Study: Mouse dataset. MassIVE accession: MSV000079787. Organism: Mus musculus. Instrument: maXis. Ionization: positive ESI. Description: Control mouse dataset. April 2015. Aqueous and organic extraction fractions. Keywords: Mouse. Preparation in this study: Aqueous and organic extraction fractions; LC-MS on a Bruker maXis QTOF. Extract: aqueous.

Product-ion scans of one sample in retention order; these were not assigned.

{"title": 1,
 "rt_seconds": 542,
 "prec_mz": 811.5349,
 "msms": [[101.0694,16],[102.0542,15],[184.0757,22],[277.1265,9],[398.3803,9],[434.0035,10],[483.2070,15],[487.7719,10],[497.7782,10],[522.3035,10],[562.9584,11],[568.0935,10],[576.7786,10],[623.0468,9],[666.5747,10],[680.6810,10],[689.8240,10],[710.8642,10],[723.4851,13],[724.4968,13],[775.9642,10],[811.5360,999]]}

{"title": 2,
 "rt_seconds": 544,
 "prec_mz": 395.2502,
 "msms": [[102.0723,237],[121.0060,254],[126.9648,218],[133.0848,237],[161.9936,221],[168.0860,237],[207.0856,211],[223.8867,277],[234.9062,211],[238.0247,208],[246.9153,208],[249.1124,218],[253.9701,208],[288.9758,214],[294.8686,218],[300.9796,231],[329.9900,231],[361.0947,211],[381.1911,211],[392.7398,218],[393.2443,336],[395.2464,999]]}

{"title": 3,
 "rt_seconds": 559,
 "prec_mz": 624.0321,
 "msms": [[477.9892,48],[540.0051,121],[558.0164,42],[622.0295,999]]}

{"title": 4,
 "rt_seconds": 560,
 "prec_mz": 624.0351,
 "msms": [[477.9876,67],[540.0062,131],[558.0149,49],[622.0290,999]]}

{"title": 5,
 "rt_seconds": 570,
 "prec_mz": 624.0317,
 "msms": [[477.9913,48],[540.0051,121],[622.0291,999]]}

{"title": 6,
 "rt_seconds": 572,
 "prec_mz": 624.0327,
 "msms": [[475.9950,41],[477.9868,54],[540.0046,124],[558.0157,54],[622.0285,999]]}

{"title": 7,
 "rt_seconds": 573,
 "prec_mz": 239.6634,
 "msms": [[119.0720,749],[135.0551,937],[138.9452,624],[143.0717,882],[147.9858,531],[151.0854,812],[154.1076,468],[157.0843,562],[165.9513,468],[168.0061,507],[173.0662,999],[174.0753,468],[174.9038,921],[174.9959,484],[180.0766,539],[181.0873,500],[189.1003,765],[190.1035,468],[204.1147,882],[205.1142,453],[218.1303,866],[228.9326,476]]}

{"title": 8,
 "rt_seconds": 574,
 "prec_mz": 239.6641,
 "msms": [[80.0748,256],[123.0573,242],[135.0570,234],[136.0631,227],[137.0748,267],[143.0687,281],[144.0802,220],[150.0759,227],[156.0435,216],[167.0737,227],[171.0795,231],[173.0766,224],[175.0829,292],[181.0827,256],[182.0892,227],[195.0900,469],[204.1197,981],[207.0943,296],[210.1327,220],[217.1283,274],[218.1363,999],[235.1321,249]]}

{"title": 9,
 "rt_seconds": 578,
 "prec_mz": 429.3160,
 "msms": [[158.9983,175],[192.9523,77],[209.9740,98],[213.9522,80],[215.0540,88],[231.8810,78],[234.8422,106],[250.8368,77],[257.0304,87],[271.0972,101],[273.9951,95],[297.8322,88],[309.8064,85],[311.8977,78],[312.8580,85],[319.8845,88],[324.8370,97],[341.0206,85],[346.8595,80],[369.2333,78],[374.0020,101],[429.3184,999]]}

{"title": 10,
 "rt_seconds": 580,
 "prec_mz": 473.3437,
 "msms": [[131.9941,87],[150.9176,84],[169.0548,98],[193.9573,95],[196.9539,98],[224.9361,90],[236.0453,96],[273.0931,86],[296.8403,83],[302.0163,106],[314.0488,93],[316.3844,95],[373.9249,87],[378.8555,112],[391.3780,84],[393.8015,99],[402.1548,84],[408.3446,90],[425.8083,84],[464.5227,86],[471.8216,90],[473.3456,999]]}

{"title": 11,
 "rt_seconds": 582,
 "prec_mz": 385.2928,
 "msms": [[122.9601,113],[144.9318,111],[161.1006,124],[177.0528,128],[188.9155,174],[189.9320,119],[208.0662,117],[235.8833,111],[236.0667,138],[253.8686,124],[254.8780,130],[262.9767,122],[266.0094,130],[277.9293,128],[278.0023,119],[279.9968,138],[290.8905,109],[310.2689,153],[322.3737,122],[360.2418,132],[368.0486,119],[385.2920,999]]}

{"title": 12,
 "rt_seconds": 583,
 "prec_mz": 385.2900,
 "msms": [[144.9750,112],[160.9290,103],[200.9344,100],[235.8703,116],[237.9480,103],[273.1458,108],[277.9326,101],[297.9077,98],[298.3098,125],[299.0210,103],[309.0187,114],[311.3813,103],[313.2096,117],[314.3664,116],[316.8590,109],[323.9373,100],[332.0323,101],[347.9241,108],[360.2520,111],[363.0906,114],[383.2690,140],[385.2935,999]]}

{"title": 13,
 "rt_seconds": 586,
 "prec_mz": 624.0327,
 "msms": [[477.9887,71],[540.0045,146],[558.0163,51],[622.0287,999]]}

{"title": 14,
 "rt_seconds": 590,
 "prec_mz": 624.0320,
 "msms": [[477.9871,54],[540.0065,134],[558.0168,43],[622.0285,999]]}

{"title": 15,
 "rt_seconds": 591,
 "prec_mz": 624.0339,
 "msms": [[477.9883,45],[540.0046,126],[622.0284,999]]}

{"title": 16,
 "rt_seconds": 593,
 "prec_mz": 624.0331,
 "msms": [[477.9899,55],[540.0053,162],[622.0287,999]]}

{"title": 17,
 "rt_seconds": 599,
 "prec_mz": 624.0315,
 "msms": [[477.9904,43],[540.0042,118],[558.0148,44],[622.0292,999]]}

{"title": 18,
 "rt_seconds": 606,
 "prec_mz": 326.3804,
 "msms": [[184.2057,41],[186.2222,420],[187.2249,44],[326.3803,999]]}

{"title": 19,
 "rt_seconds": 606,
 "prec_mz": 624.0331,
 "msms": [[477.9890,43],[540.0068,138],[558.0156,42],[622.0291,999]]}

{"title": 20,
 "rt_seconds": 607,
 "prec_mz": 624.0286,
 "msms": [[477.9884,51],[540.0056,127],[558.0162,58],[622.0286,999],[624.0309,42]]}

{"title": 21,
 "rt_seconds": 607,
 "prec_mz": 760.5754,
 "msms": [[104.1052,166],[129.0973,201],[136.0793,128],[181.1090,147],[184.0737,999],[184.1572,137],[185.0782,128],[201.0925,130],[244.0872,160],[258.1324,139],[263.1188,135],[423.9872,135],[528.2332,141],[539.9984,162],[540.9562,139],[591.0084,143],[617.1516,143],[622.0261,190],[625.3710,186],[688.9725,137],[740.9763,190],[760.5820,278]]}

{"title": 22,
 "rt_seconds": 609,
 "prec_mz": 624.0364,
 "msms": [[477.9915,60],[540.0062,128],[558.0165,50],[622.0291,999]]}

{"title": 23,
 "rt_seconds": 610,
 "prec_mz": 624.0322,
 "msms": [[477.9882,61],[540.0062,153],[558.0153,51],[622.0289,999]]}

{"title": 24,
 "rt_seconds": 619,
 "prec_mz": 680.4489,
 "msms": [[184.0742,999],[185.0215,112],[185.0788,150],[221.1496,124],[337.9624,112],[350.0284,110],[360.2029,132],[399.0122,103],[411.8794,113],[468.5680,108],[477.4192,146],[512.2822,132],[520.3134,132],[547.2650,110],[554.4817,119],[568.7390,113],[584.5188,105],[622.0184,175],[624.0329,120],[641.7059,122],[677.4805,119],[680.4434,242]]}

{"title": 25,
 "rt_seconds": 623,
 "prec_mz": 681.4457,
 "msms": [[133.0826,61],[136.0770,62],[152.0640,63],[184.0733,999],[189.0497,62],[211.0771,65],[253.8307,72],[366.0890,61],[376.9445,76],[404.0610,68],[416.7608,67],[455.1725,61],[494.3166,66],[498.0715,69],[498.3784,62],[503.6121,77],[525.2095,84],[527.2776,66],[578.3093,76],[617.8587,67],[622.0297,158],[678.4899,111]]}

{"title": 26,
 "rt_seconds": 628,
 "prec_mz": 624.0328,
 "msms": [[477.9899,65],[540.0048,136],[558.0133,56],[622.0283,999]]}

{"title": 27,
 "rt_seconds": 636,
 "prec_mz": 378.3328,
 "msms": [[177.1192,134],[199.8950,127],[202.9823,130],[215.8780,134],[228.8466,123],[254.8560,128],[258.7437,106],[262.8318,120],[271.8615,132],[283.0124,111],[286.0639,121],[290.9452,106],[293.1778,167],[305.3530,125],[308.8931,142],[311.1788,118],[313.2032,118],[314.1409,111],[316.2467,113],[330.2002,137],[331.2209,157],[378.3318,999]]}

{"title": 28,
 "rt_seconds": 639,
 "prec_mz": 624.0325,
 "msms": [[477.9889,53],[540.0048,141],[558.0157,45],[622.0294,999]]}

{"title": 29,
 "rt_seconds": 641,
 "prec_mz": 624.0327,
 "msms": [[475.9919,51],[477.9882,53],[540.0046,148],[558.0142,46],[622.0284,999]]}

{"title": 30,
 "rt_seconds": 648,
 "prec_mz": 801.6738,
 "msms": [[136.0760,152],[155.0109,139],[158.0837,139],[184.0730,999],[185.0771,143],[226.1557,130],[230.1176,141],[374.2138,133],[469.7319,141],[502.3311,178],[531.0729,130],[532.2798,167],[542.4523,133],[558.2136,137],[577.6585,154],[579.6693,139],[598.6920,137],[601.3391,145],[616.7906,141],[667.3613,139],[710.3020,141],[767.0811,169]]}

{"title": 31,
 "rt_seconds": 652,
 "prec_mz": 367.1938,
 "msms": [[97.9636,114],[145.0997,78],[159.0098,85],[163.1458,75],[167.0439,85],[189.0252,92],[196.0335,75],[202.0618,89],[209.0499,98],[223.0569,92],[236.8871,78],[237.0798,79],[259.0938,102],[265.0076,84],[311.1225,124],[312.3690,85],[316.8840,76],[320.2001,101],[323.2215,78],[343.0894,86],[346.2299,91],[367.1937,999]]}

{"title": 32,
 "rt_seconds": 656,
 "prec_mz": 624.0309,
 "msms": [[477.9901,59],[540.0043,118],[558.0137,42],[622.0292,999]]}

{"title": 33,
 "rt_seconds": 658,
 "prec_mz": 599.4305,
 "msms": [[319.1932,855],[320.1966,227],[337.2032,999],[338.2088,266],[355.2148,175],[356.2064,57],[356.2301,41]]}

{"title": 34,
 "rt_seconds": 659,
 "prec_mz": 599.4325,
 "msms": [[303.2146,42],[319.1951,788],[320.1976,150],[337.2041,999],[338.2090,171],[355.2157,114]]}

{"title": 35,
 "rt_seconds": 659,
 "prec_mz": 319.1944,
 "msms": [[90.9803,102],[93.0697,107],[105.0006,109],[109.1022,116],[110.9749,202],[123.1150,98],[131.0066,104],[132.9908,121],[134.0440,114],[137.0958,102],[149.1357,176],[161.1322,100],[171.9527,107],[173.0663,100],[192.0387,105],[193.0632,107],[197.0882,105],[239.0977,104],[240.0945,104],[257.1041,121],[259.8781,114],[319.1939,999]]}

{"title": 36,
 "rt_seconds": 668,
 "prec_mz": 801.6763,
 "msms": [[102.0563,95],[173.1265,95],[175.1618,92],[184.0722,999],[185.0737,183],[201.1207,95],[213.0943,89],[404.8255,99],[409.4314,102],[440.9050,101],[474.5493,96],[506.3446,96],[514.7898,116],[525.7433,95],[537.3748,92],[548.9284,90],[569.7029,99],[570.9386,108],[601.3587,89],[605.1861,98],[673.1526,90],[745.5339,96]]}

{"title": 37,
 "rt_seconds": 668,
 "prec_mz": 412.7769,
 "msms": [[95.0862,141],[118.9222,141],[124.9960,206],[133.9795,155],[163.0140,291],[184.0697,260],[189.0196,137],[219.1388,159],[235.1412,143],[240.0957,152],[240.8725,143],[249.9362,159],[258.9196,139],[313.2145,141],[319.1951,629],[320.1970,327],[324.2368,141],[337.2040,999],[338.2094,195],[341.2309,244],[369.0193,157],[369.2092,334]]}

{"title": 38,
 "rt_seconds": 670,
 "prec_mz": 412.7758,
 "msms": [[104.9986,93],[124.9976,121],[149.8853,99],[163.0220,164],[184.0703,88],[189.0183,92],[199.0348,93],[214.8965,82],[230.9245,82],[250.8937,108],[256.0010,85],[259.1151,136],[278.9091,83],[319.1912,541],[320.1906,116],[327.9653,96],[337.2067,999],[338.2073,190],[341.2325,128],[355.2182,185],[359.2482,115],[369.2081,376]]}

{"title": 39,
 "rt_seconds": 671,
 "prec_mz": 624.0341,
 "msms": [[477.9883,64],[540.0055,151],[558.0158,42],[622.0286,999]]}

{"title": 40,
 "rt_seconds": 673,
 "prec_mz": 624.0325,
 "msms": [[477.9902,44],[540.0048,146],[558.0156,62],[622.0289,999]]}

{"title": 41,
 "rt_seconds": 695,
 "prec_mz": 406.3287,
 "msms": [[184.0752,229],[212.1106,97],[221.8576,120],[235.9873,103],[244.0840,100],[262.2436,96],[267.0948,93],[299.1251,94],[313.2017,94],[320.1872,91],[321.2095,999],[322.2159,136],[323.2239,122],[337.2128,103],[339.2193,980],[340.2224,171],[341.2392,173],[341.3699,96],[357.2290,275],[360.3285,261],[382.3306,102],[400.0067,103]]}

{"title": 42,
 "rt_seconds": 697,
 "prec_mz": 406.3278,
 "msms": [[137.1470,75],[184.0739,236],[191.9283,82],[251.1206,78],[253.0607,75],[257.1581,84],[262.2563,97],[264.2781,82],[265.9771,95],[295.1913,78],[313.2068,89],[321.2088,849],[322.2110,120],[323.2130,111],[331.2097,131],[339.2186,999],[340.2210,300],[342.2898,97],[348.1321,80],[358.2362,115],[360.3195,85],[361.2159,78]]}

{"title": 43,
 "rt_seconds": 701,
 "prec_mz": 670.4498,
 "msms": [[115.9610,108],[144.0779,143],[193.1103,137],[214.0105,147],[226.7818,122],[273.1723,137],[321.2209,112],[321.9919,104],[324.8372,112],[339.0172,114],[339.7614,139],[367.9192,133],[379.1697,122],[442.9510,100],[445.4804,102],[454.6506,104],[488.2603,106],[580.3693,116],[622.0250,143],[668.4520,124],[668.6733,255],[670.4541,999]]}

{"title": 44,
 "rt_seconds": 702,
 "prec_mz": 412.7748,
 "msms": [[52.0306,135],[124.9981,266],[163.0152,407],[166.0579,135],[171.0352,145],[175.1118,137],[183.0452,145],[184.0739,344],[193.1185,137],[292.7911,135],[319.1892,999],[320.1951,330],[323.2161,139],[330.9344,141],[337.2008,925],[338.2064,174],[341.2452,225],[355.2235,168],[356.3042,162],[357.6541,154],[359.2425,203],[361.2310,151]]}

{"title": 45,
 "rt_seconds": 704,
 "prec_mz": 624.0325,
 "msms": [[475.9940,41],[477.9902,49],[540.0060,146],[558.0143,57],[622.0291,999]]}

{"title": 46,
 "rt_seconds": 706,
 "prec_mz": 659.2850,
 "msms": [[210.0000,149],[233.1679,164],[323.8444,174],[343.2516,176],[379.9879,171],[399.9273,174],[428.8614,159],[457.8346,161],[460.2821,151],[467.0920,179],[473.7781,171],[476.2027,161],[477.0111,164],[508.1467,188],[508.3596,164],[531.7567,164],[553.9291,179],[555.8794,151],[564.7310,151],[568.3359,213],[575.6038,169],[659.2834,999]]}

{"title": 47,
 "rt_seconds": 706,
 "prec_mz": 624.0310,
 "msms": [[393.9703,47],[455.9830,45],[475.9950,48],[477.9889,67],[540.0065,143],[558.0184,68],[622.0287,999]]}

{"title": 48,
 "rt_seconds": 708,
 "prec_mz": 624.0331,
 "msms": [[477.9903,66],[540.0044,131],[558.0178,49],[622.0287,999]]}

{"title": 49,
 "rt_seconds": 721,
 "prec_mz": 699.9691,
 "msms": [[146.0904,135],[168.0656,137],[175.1409,160],[184.0712,223],[245.1301,137],[311.1006,172],[317.1676,149],[318.1572,163],[392.7798,188],[408.7715,149],[432.8935,149],[471.4116,142],[473.1762,132],[475.7798,158],[478.2505,137],[506.8306,160],[516.3718,149],[532.9645,132],[549.6050,172],[567.6388,153],[622.8656,135],[699.9695,999]]}

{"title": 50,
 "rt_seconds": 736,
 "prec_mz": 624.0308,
 "msms": [[477.9881,44],[540.0064,128],[622.0288,999]]}

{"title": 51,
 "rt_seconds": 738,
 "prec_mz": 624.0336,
 "msms": [[477.9890,67],[540.0063,144],[558.0176,51],[622.0291,999]]}

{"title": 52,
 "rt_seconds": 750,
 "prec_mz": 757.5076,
 "msms": [[102.0643,41],[146.9804,53],[184.0736,999],[185.0775,69],[697.4979,46],[757.5067,200]]}

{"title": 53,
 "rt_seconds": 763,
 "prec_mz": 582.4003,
 "msms": [[250.1850,88],[267.0819,82],[280.8703,76],[287.1151,68],[312.8230,75],[325.2391,83],[329.1666,82],[338.9142,82],[383.7253,76],[391.9716,69],[420.3073,88],[450.7339,89],[465.2999,82],[471.3251,97],[478.9776,76],[506.4211,78],[532.4041,81],[558.0089,82],[574.4156,96],[580.3961,86],[580.7003,83],[582.3973,999]]}

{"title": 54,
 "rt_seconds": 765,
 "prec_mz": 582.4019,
 "msms": [[183.0561,125],[184.0699,84],[199.9850,81],[227.9582,86],[232.1328,118],[243.1367,93],[253.0419,78],[264.2694,96],[264.8359,82],[301.1767,79],[319.1768,73],[374.0754,78],[411.8917,82],[430.2597,86],[443.8101,93],[453.3615,82],[506.3538,101],[516.7380,81],[554.8569,87],[558.0065,115],[563.3698,79],[582.4004,999]]}

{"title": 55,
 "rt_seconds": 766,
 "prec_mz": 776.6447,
 "msms": [[98.9815,59],[109.1045,75],[146.9829,56],[155.8944,63],[184.0724,999],[185.0753,65],[313.2631,64],[371.2309,67],[385.3760,56],[389.2588,88],[413.8084,56],[420.2664,71],[447.2842,96],[458.4437,73],[497.2636,70],[563.3682,97],[603.4006,56],[622.0259,55],[721.4728,77],[757.6136,65],[774.5878,68],[776.6539,134]]}

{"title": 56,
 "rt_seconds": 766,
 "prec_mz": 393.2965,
 "msms": [[103.9774,93],[104.1093,73],[107.9620,76],[124.9983,76],[149.0246,191],[150.0291,66],[166.0617,68],[184.0730,443],[185.0844,64],[191.0224,64],[206.9655,66],[247.2659,67],[262.2553,88],[264.2689,232],[281.1725,120],[313.1751,64],[327.9942,67],[340.3473,137],[340.3743,89],[355.9551,73],[371.2617,128],[393.2950,999]]}

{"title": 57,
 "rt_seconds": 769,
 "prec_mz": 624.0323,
 "msms": [[477.9897,47],[540.0059,107],[622.0284,999]]}

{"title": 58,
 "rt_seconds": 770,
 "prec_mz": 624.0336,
 "msms": [[477.9887,56],[540.0045,113],[558.0134,47],[622.0288,999]]}

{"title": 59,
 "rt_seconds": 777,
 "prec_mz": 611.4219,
 "msms": [[163.9093,119],[226.9437,84],[228.9720,125],[265.2702,94],[284.8098,111],[336.0191,96],[336.8989,169],[410.8907,115],[425.8130,98],[429.3192,111],[433.2414,82],[444.9892,94],[459.5610,109],[473.2888,105],[496.2747,113],[500.0503,107],[512.9630,90],[540.0081,94],[564.5279,102],[593.8668,113],[607.4457,105],[611.4237,999]]}

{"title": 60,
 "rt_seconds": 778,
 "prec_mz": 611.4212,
 "msms": [[155.0137,54],[167.1020,53],[173.1579,53],[183.0210,54],[184.8808,68],[185.0721,63],[186.8942,72],[210.9702,67],[242.8451,55],[294.6945,64],[294.9474,68],[320.8073,60],[364.1230,80],[407.1353,62],[422.6770,67],[495.6672,57],[505.2079,70],[518.5491,59],[528.3248,62],[537.6610,92],[557.9881,60],[611.4183,999]]}

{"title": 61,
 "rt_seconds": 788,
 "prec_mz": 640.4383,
 "msms": [[216.9730,68],[231.0879,70],[264.2695,61],[271.1434,64],[342.7910,64],[400.0548,71],[404.1893,78],[409.3914,97],[427.2639,65],[470.3277,71],[477.8285,72],[506.2823,59],[507.1469,65],[528.6499,61],[548.6956,130],[567.9660,68],[605.5636,68],[606.1857,71],[617.9086,86],[637.1137,59],[637.7700,59],[640.4424,999]]}

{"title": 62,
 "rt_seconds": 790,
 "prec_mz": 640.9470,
 "msms": [[136.9351,57],[142.0830,54],[181.0100,51],[258.1774,67],[264.2663,55],[289.0540,53],[308.7217,46],[343.8198,51],[360.1579,54],[433.2455,50],[473.7782,71],[486.2835,47],[508.7976,57],[517.6161,54],[517.8607,46],[532.7991,58],[562.2132,69],[633.2747,54],[637.9308,49],[638.8511,47],[639.4196,48],[640.9440,999]]}

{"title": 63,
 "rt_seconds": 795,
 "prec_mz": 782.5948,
 "msms": [[113.1313,46],[144.1639,41],[184.0730,999],[185.0815,77],[330.2747,41],[453.3143,44],[579.5274,55],[639.5882,41],[641.5811,190],[642.5860,147],[643.6237,41],[678.9435,40],[725.5219,43],[779.5184,70]]}
